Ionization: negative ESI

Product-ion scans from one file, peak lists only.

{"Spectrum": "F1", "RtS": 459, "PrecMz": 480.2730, "m_z": [480.2729], "int": [100]}

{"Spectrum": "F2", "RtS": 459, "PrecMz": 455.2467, "m_z": [99.9258,115.9208,116.9287,437.2363,455.2473], "int": [9,19,21,9,100]}

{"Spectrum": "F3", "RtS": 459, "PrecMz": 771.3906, "m_z": [771.3905], "int": [100]}

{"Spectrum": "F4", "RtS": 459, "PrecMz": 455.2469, "m_z": [99.9259,115.9208,116.9287,437.2359,455.2475], "int": [10,22,21,10,100]}

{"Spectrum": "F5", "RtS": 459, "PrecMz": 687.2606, "m_z": [687.2607], "int": [100]}

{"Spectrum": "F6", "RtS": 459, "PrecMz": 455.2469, "m_z": [99.9259,115.9208,116.9286,437.2363,455.2470], "int": [62,75,100,20,98]}

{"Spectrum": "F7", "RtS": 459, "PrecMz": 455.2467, "m_z": [355.3216,356.3249,455.2467], "int": [100,25,17]}

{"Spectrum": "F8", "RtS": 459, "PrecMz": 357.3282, "m_z": [116.9286,117.9286,118.9259,357.3289], "int": [2,2,3,100]}

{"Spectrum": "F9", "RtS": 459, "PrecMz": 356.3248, "m_z": [355.3216,356.3249], "int": [100,25]}

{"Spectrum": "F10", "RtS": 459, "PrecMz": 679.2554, "m_z": [677.2599,679.2554], "int": [6,100]}

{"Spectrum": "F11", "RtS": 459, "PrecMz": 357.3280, "m_z": [118.9262,357.3287], "int": [3,100]}

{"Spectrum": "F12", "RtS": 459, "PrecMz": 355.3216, "m_z": [309.3167,355.3220], "int": [2,100]}

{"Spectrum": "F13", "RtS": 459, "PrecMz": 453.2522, "m_z": [453.2522], "int": [100]}

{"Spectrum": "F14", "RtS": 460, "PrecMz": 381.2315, "m_z": [96.9601,381.2320], "int": [7,100]}

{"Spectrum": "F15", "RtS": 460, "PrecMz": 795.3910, "m_z": [795.3906], "int": [100]}

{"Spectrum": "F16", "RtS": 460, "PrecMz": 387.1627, "m_z": [387.1626], "int": [100]}

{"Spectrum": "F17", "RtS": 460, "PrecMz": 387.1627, "m_z": [387.3096], "int": [100]}

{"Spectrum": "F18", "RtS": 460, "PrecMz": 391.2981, "m_z": [391.2980], "int": [100]}

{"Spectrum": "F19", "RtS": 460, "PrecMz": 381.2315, "m_z": [96.9602,381.2319], "int": [14,100]}

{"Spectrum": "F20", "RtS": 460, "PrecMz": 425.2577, "m_z": [96.9601,425.2582], "int": [14,100]}

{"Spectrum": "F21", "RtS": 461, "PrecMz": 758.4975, "m_z": [756.5178,758.4976], "int": [30,100]}

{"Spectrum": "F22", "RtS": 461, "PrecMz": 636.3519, "m_z": [631.3604,632.3639,636.3517], "int": [23,8,100]}

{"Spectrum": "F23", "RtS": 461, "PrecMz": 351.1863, "m_z": [96.9602], "int": [100]}

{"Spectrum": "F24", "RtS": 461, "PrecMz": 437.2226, "m_z": [78.9590,99.9260,115.9208,152.9959,357.2571,401.2465,437.2260], "int": [84,33,45,100,84,53,65]}

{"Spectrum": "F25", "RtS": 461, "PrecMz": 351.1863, "m_z": [311.1685,325.1840,326.1873,339.1997,351.1863], "int": [6,6,1,5,100]}

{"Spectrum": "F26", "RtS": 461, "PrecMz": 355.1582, "m_z": [99.9259,116.9286,309.3171,355.1595], "int": [17,37,33,100]}

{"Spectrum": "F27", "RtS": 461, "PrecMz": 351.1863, "m_z": [96.9601], "int": [100]}

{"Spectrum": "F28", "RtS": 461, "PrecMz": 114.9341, "m_z": [97.9314,99.9258,114.9342], "int": [25,4,100]}

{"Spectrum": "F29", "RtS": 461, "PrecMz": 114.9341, "m_z": [97.9315,99.9259,114.9342], "int": [23,9,100]}

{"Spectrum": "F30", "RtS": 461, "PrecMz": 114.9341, "m_z": [97.9315,99.9260,114.9342], "int": [25,8,100]}
